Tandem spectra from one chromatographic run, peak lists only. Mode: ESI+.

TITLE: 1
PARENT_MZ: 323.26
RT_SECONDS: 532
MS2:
323.26	100
321.24	13
321.14	8
280.23	9
279.23	27
214.14	6
155.54	8
139.14	6
137.09	9
97.00	6

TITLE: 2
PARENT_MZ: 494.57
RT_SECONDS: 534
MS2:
494.57	100
458.52	9
410.17	8
385.23	9
356.91	12
321.48	9
288.92	43
270.32	11
226.95	28
108.04	8

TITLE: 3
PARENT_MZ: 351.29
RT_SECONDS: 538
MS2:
351.29	100
349.27	39
349.18	14
313.18	10
304.27	11
303.27	37
302.25	9
293.29	9
276.89	8
109.02	11

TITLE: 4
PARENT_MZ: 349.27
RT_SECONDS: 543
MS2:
349.27	100
349.20	4
347.26	17
347.15	4
334.13	2
323.53	2
305.23	3
302.26	2
186.61	2
142.82	2

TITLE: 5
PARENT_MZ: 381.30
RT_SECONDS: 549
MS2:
381.30	100
381.23	7
363.74	7
352.17	7
293.16	7
266.14	10
255.11	8
239.32	7
208.64	8
109.10	22

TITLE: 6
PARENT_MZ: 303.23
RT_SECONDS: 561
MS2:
303.23	100
303.19	9
301.14	18
254.95	5
210.55	5
184.11	6
184.03	5
135.08	6
126.05	6
67.77	5

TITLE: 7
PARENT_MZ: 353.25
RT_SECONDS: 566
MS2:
353.24	100
351.27	12
350.27	10
335.18	10
331.31	22
313.29	17
300.14	9
288.92	14
267.11	9
220.93	11

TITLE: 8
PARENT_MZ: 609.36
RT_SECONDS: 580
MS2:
609.36	100
607.40	19
607.28	14
606.89	13
606.38	21
336.93	16
301.14	23
263.16	14
235.12	12
226.95	27

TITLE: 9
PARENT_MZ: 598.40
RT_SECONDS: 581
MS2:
598.40	100
596.40	19
430.92	17
425.25	7
386.11	7
362.93	10
239.15	7
232.13	7
226.95	16
223.12	8

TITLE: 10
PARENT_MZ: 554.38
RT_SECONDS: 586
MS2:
554.51	8
554.37	100
544.40	8
524.00	8
460.37	15
226.17	9
211.16	8
203.15	8
137.42	7
119.09	7

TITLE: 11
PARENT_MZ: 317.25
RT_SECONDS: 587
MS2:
317.25	100
317.20	6
317.16	6
317.13	6
315.23	18
314.75	6
297.74	6
256.20	6
188.91	6
182.89	6

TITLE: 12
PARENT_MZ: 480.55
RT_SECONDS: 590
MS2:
480.55	100
478.51	10
478.29	8
463.37	13
459.26	11
335.98	8
329.23	13
317.23	9
271.32	8
127.03	9

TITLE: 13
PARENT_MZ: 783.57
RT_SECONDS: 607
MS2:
415.28	4
414.27	21
413.26	68
395.30	4
394.30	31
393.30	100
303.15	3
302.14	4
301.14	7
226.95	5

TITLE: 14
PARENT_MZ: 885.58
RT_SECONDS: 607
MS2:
885.57	8
497.30	9
496.30	34
495.57	6
495.30	100
494.57	8
430.92	4
414.26	10
413.26	35
226.95	4

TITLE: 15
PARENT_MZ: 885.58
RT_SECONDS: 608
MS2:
885.58	11
499.33	7
497.31	9
496.30	47
495.57	11
495.30	100
494.57	12
414.27	12
413.26	55
226.95	7

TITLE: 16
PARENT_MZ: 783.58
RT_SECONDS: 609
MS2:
781.51	10
648.85	6
414.27	28
413.26	94
395.31	6
394.36	6
394.30	28
393.30	100
243.20	7
226.95	8

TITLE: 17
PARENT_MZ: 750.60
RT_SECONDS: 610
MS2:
710.37	8
494.09	5
415.28	8
414.27	26
413.27	100
411.26	6
360.32	7
301.14	8
226.95	15
135.62	7

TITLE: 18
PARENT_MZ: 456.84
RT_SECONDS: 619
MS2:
455.29	13
439.39	14
417.24	10
415.27	16
414.27	49
413.27	100
320.87	17
226.96	10
184.89	10
158.96	9

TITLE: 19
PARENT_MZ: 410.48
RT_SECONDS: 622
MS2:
410.54	19
410.47	100
410.22	20
408.30	18
408.22	19
301.14	19
295.87	17
189.01	18
171.01	17
67.25	16

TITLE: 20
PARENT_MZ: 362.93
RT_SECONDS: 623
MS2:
363.18	15
361.24	14
361.20	14
360.32	23
360.17	11
252.87	15
228.95	12
227.96	14
226.95	100
158.96	88

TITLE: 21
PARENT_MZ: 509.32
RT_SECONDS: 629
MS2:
509.59	28
509.32	100
507.41	5
507.32	6
507.28	5
506.33	5
358.14	4
306.89	7
226.99	3
226.95	4

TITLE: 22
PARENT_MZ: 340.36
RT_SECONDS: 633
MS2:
340.36	100
340.29	7
338.33	11
322.16	6
318.11	7
308.52	7
297.95	6
166.80	9
162.64	8
151.86	7

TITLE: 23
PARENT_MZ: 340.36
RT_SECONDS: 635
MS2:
340.42	6
340.36	100
340.19	8
338.34	22
338.20	7
279.18	4
269.71	5
246.12	4
240.23	6
111.09	5

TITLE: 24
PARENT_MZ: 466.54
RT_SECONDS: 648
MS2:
466.54	100
466.35	5
466.25	6
464.29	11
453.89	6
385.22	5
351.11	5
195.10	5
158.97	6
135.00	6

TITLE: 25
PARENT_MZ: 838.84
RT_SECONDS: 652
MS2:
838.56	13
702.86	20
566.90	24
498.89	10
441.30	10
430.91	31
366.90	10
227.95	16
226.95	100
158.96	23

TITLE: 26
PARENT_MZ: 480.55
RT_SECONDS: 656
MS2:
480.55	100
480.36	8
480.27	9
478.30	11
478.23	7
426.60	6
294.83	6
226.95	6
162.95	6
131.09	6

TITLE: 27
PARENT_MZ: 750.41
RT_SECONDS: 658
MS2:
713.38	5
712.39	18
711.38	49
710.38	46
709.38	100
694.36	4
693.35	5
685.45	3
226.95	3
158.97	3

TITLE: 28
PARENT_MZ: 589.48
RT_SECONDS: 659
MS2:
589.51	12
589.39	23
543.46	15
388.85	15
378.27	14
346.25	25
276.16	16
275.16	100
247.17	16
184.89	18

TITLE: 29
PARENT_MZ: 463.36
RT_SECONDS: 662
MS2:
463.36	100
463.28	28
461.33	30
326.88	21
313.02	27
226.95	31
216.93	26
192.93	21
177.09	23
158.96	41

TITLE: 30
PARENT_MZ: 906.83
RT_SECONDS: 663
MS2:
904.61	22
903.57	25
702.87	22
634.87	19
606.28	18
520.25	24
430.91	25
362.93	27
226.95	100
158.96	24

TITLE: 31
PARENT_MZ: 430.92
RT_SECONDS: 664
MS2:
431.25	6
429.24	4
428.30	4
362.92	6
294.93	10
252.88	5
227.96	11
226.95	100
184.89	4
158.96	15

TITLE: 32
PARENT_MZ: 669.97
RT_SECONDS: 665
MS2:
669.97	100
667.71	21
634.88	15
622.49	16
430.92	32
362.93	56
226.95	34
223.13	16
205.12	15
158.96	28

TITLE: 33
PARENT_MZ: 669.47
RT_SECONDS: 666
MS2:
669.47	100
665.41	11
498.90	16
430.92	19
396.22	8
362.93	23
227.95	13
226.95	34
158.97	17
131.09	8

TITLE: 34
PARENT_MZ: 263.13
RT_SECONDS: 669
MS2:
263.12	46
261.13	100
261.07	13
252.87	14
245.21	10
242.87	10
239.84	9
192.12	10
168.04	11

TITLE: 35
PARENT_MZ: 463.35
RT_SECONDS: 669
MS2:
463.36	100
461.35	29
460.79	30
431.27	28
376.18	27
352.80	27
226.95	83
213.15	34
158.97	35
149.13	27

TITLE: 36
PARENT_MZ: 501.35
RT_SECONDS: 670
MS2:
501.34	17
501.21	11
499.37	12
463.36	41
462.35	11
461.33	11
362.93	22
226.95	100
184.89	12
158.96	17

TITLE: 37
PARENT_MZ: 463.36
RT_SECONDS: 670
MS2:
463.35	100
463.28	22
463.19	20
460.22	14
448.28	11
407.88	11
362.92	13
294.94	12
226.95	53
158.97	35

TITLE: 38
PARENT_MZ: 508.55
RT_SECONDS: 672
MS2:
508.67	5
508.54	100
508.40	7
506.35	6
505.33	5
285.29	5
284.29	7
263.07	9
257.13	5
125.10	6

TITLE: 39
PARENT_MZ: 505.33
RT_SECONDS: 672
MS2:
505.48	56
388.86	53
371.16	62
331.11	55
263.06	100
256.27	90
253.87	71
219.06	60
188.10	52
157.10	50

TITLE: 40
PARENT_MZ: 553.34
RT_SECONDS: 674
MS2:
553.45	10
553.36	13
551.40	10
551.35	12
509.55	11
508.55	20
498.28	45
497.28	100
492.38	10
441.21	18

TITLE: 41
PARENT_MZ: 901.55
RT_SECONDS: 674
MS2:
901.55	100
661.31	16
634.87	17
509.55	21
430.91	32
422.90	18
395.35	20
394.34	45
362.93	31
226.95	38

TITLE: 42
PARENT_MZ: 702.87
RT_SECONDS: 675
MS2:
699.00	14
669.47	15
634.88	11
566.89	15
498.91	26
430.91	64
362.92	23
294.94	13
226.95	100
158.96	43

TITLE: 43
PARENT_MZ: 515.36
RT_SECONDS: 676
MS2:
515.40	60
515.28	12
513.41	15
513.33	18
379.92	13
237.11	54
226.95	14
224.20	12
194.12	16
193.12	100

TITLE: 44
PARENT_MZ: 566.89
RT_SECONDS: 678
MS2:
564.42	9
530.54	12
498.91	10
430.91	37
363.93	11
362.93	100
285.31	10
226.95	78
158.96	50
54.57	9

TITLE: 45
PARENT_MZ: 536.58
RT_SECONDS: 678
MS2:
536.58	100
536.41	16
534.36	16
497.33	11
495.06	12
491.05	12
310.19	11
284.29	13
215.13	12
158.97	20

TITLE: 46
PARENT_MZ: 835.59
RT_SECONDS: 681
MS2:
835.58	13
702.87	13
634.87	8
566.90	17
498.90	17
430.92	23
362.92	18
294.94	9
226.95	100
158.96	11

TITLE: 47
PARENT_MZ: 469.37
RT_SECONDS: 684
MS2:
469.37	100
467.54	30
467.30	7
466.54	41
466.45	4
466.32	5
466.25	4
352.81	3
226.95	5
195.44	3

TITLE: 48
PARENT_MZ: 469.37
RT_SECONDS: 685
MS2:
469.37	100
469.27	7
469.20	5
467.79	6
467.54	40
467.32	5
467.22	6
466.82	6
466.53	45
453.24	5

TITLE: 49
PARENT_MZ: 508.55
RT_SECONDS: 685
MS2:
508.55	100
508.34	10
506.55	10
506.40	11
505.39	13
469.37	9
284.29	18
256.30	17
226.95	12
185.89	8

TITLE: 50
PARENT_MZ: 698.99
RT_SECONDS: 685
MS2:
698.98	44
697.46	13
634.88	16
566.89	20
498.91	14
430.92	48
362.92	12
294.93	12
226.95	100
158.97	44

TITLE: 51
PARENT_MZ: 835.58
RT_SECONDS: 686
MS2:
835.59	13
702.87	28
634.88	19
566.88	15
430.91	16
362.93	9
305.17	8
294.94	10
226.95	100
114.80	8

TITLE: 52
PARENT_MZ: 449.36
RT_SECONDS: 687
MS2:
449.36	100
449.21	7
447.40	11
447.29	11
403.36	7
285.18	8
241.34	7
226.96	11
163.08	8
158.97	7

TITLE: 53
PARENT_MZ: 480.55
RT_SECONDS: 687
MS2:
480.55	100
480.33	19
447.08	9
356.12	9
301.89	9
273.27	10
266.64	8
256.29	8
149.14	11
97.11	9

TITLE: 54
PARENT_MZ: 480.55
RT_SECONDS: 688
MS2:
480.55	100
480.37	10
478.38	10
478.31	12
478.27	10
381.32	9
243.95	10
239.15	10
174.94	9
171.11	9

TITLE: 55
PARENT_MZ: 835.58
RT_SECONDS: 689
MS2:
835.57	20
770.86	16
702.87	25
634.87	26
566.89	22
498.90	20
430.91	22
362.93	14
226.95	100
158.96	28

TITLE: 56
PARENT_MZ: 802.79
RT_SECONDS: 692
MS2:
799.51	10
634.88	10
571.42	9
566.90	17
499.90	21
430.92	30
362.92	23
226.95	100
158.97	13
157.10	9

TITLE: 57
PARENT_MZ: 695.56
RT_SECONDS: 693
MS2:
695.55	100
693.48	55
692.47	47
523.36	47
504.36	45
422.87	51
411.74	48
355.26	45
226.95	98
158.97	46

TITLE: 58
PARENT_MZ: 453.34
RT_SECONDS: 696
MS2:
453.52	17
453.33	100
451.38	8
451.33	5
356.12	5
311.20	5
187.03	37
171.80	5
59.46	5
44.94	5

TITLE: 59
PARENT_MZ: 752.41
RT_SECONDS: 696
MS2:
752.48	10
713.39	14
712.38	22
711.38	60
710.39	53
709.38	100
685.44	9
606.45	9
356.67	9
226.95	16

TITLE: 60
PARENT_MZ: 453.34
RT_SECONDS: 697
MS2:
453.52	26
453.33	100
451.26	7
450.17	5
428.52	6
385.17	5
273.92	5
205.06	5
187.04	30
158.97	6

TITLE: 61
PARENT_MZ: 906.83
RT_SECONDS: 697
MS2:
904.56	19
903.56	25
702.87	36
634.87	18
575.26	29
566.89	26
498.90	21
430.91	22
362.92	63
226.95	100

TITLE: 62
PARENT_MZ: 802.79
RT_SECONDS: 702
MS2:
800.72	12
791.46	11
566.90	12
500.90	11
498.90	21
430.91	19
362.92	23
226.95	100
160.98	12
158.96	18

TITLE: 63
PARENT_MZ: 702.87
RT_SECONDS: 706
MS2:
699.00	21
566.88	21
498.90	22
430.91	67
362.93	48
346.16	10
345.17	10
294.93	10
226.95	100
158.96	25

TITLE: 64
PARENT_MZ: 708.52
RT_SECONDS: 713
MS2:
708.51	83
664.45	44
663.45	92
607.39	35
552.33	28
551.33	67
496.27	47
495.26	100
440.21	27
439.20	49

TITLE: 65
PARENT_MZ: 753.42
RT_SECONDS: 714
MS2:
753.41	15
712.37	15
711.38	45
710.37	17
709.37	20
687.45	19
686.43	39
685.44	100
362.92	15
226.95	22

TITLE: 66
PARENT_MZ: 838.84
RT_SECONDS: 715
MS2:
838.56	12
702.86	33
634.88	27
566.89	39
498.89	22
430.92	25
362.93	22
294.94	12
226.95	100
158.96	24

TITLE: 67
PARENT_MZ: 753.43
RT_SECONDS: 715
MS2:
753.43	9
712.38	11
711.38	12
710.37	6
709.38	10
687.45	9
686.52	4
686.43	45
685.44	100
226.95	9

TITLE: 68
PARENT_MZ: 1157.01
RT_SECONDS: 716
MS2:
1157.01	11
685.43	7
499.92	11
498.90	21
496.57	10
495.57	32
494.57	100
465.21	6
362.92	10
226.95	25

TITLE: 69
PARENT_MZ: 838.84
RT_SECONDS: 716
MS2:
770.84	15
702.86	33
634.87	23
566.89	32
498.91	19
430.92	20
362.92	18
226.95	100
175.12	12
174.13	14

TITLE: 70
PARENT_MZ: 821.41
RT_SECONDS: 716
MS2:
819.61	8
687.44	20
686.44	53
685.43	100
601.28	5
448.23	5
362.93	6
161.10	16
158.96	9
120.18	5

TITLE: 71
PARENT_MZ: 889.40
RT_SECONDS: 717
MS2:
887.59	12
887.55	9
686.43	11
685.44	19
494.56	8
359.21	10
230.15	10
226.95	100
158.96	38
69.76	9

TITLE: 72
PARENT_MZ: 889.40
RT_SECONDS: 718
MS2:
887.58	17
802.70	11
685.43	22
488.25	10
363.11	11
294.95	13
227.95	10
226.95	100
158.96	43
77.46	10

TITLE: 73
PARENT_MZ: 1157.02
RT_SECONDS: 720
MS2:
686.44	8
685.43	13
634.89	8
498.90	11
496.56	16
496.30	8
495.57	34
494.56	100
430.92	13
226.95	21

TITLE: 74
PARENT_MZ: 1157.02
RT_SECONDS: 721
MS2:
1157.00	10
686.44	13
498.90	14
496.56	8
495.57	38
494.56	100
490.31	11
430.91	11
362.92	14
226.95	15

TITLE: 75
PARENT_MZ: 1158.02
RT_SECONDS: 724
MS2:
1157.98	12
702.84	11
686.43	11
498.91	15
495.57	53
494.56	100
493.38	10
492.16	13
362.93	10
226.95	17

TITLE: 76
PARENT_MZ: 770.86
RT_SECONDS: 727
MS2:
634.88	14
567.90	10
566.89	31
498.90	39
430.92	62
362.93	15
294.94	11
226.95	100
158.96	23
108.08	10

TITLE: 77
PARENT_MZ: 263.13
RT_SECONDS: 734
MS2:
263.13	100
261.13	90
260.62	8
251.26	9
217.13	9
209.96	9
153.05	7
140.15	8
128.99	8
64.74	9

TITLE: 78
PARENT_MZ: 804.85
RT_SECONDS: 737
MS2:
802.91	13
801.67	10
666.82	10
634.88	18
498.90	30
430.91	33
362.93	23
226.95	55
158.96	30
146.12	100

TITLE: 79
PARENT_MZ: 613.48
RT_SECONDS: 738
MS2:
613.49	20
613.38	9
611.93	10
611.44	15
565.42	9
346.24	22
276.16	32
275.16	100
247.17	8
226.96	12

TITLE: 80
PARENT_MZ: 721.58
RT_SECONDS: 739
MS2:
721.57	20
719.37	4
718.82	11
686.45	12
685.43	100
430.91	5
413.27	4
259.16	5
226.95	7
177.09	4

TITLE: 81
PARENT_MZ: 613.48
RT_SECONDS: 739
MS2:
613.47	20
611.64	10
611.42	11
363.24	10
347.25	16
346.25	28
345.25	11
276.17	14
275.16	100
259.66	10

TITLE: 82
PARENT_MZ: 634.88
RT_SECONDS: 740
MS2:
634.50	12
633.30	8
431.91	12
430.91	42
362.93	48
294.95	12
228.96	7
227.96	10
226.95	100
158.96	30

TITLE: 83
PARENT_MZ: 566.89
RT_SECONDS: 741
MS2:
566.62	13
565.39	12
563.35	9
430.92	44
362.92	33
294.94	20
226.95	100
158.96	36
75.45	10
72.39	9

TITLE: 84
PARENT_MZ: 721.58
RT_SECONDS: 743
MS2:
721.57	13
721.48	8
719.82	16
719.47	8
718.82	17
686.44	10
685.44	100
420.89	8
226.95	20
158.96	13

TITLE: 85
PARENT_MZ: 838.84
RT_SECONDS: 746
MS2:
770.86	10
702.87	32
634.88	10
566.89	19
498.91	12
430.92	9
362.93	18
294.94	11
226.95	100
158.96	18

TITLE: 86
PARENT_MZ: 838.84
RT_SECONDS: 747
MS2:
770.85	29
702.86	52
634.88	40
566.89	63
498.90	14
433.34	22
430.91	59
362.93	28
226.95	100
158.96	18

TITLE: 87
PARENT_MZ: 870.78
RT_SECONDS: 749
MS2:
870.82	12
634.89	13
566.88	16
498.91	13
466.53	16
430.91	37
362.93	31
352.90	12
226.95	100
158.96	12

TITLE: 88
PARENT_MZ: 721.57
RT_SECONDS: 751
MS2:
719.82	13
718.82	21
685.44	100
587.04	9
521.90	10
447.91	15
226.95	34
177.96	9
158.97	34
61.63	11

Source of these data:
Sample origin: Cyanobacteria
Mass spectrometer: maXis
Preparation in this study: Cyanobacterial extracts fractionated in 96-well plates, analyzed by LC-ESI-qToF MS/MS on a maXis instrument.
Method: LC-ESI-qToF MS/MS, maXis
Title: Cyanobacteria
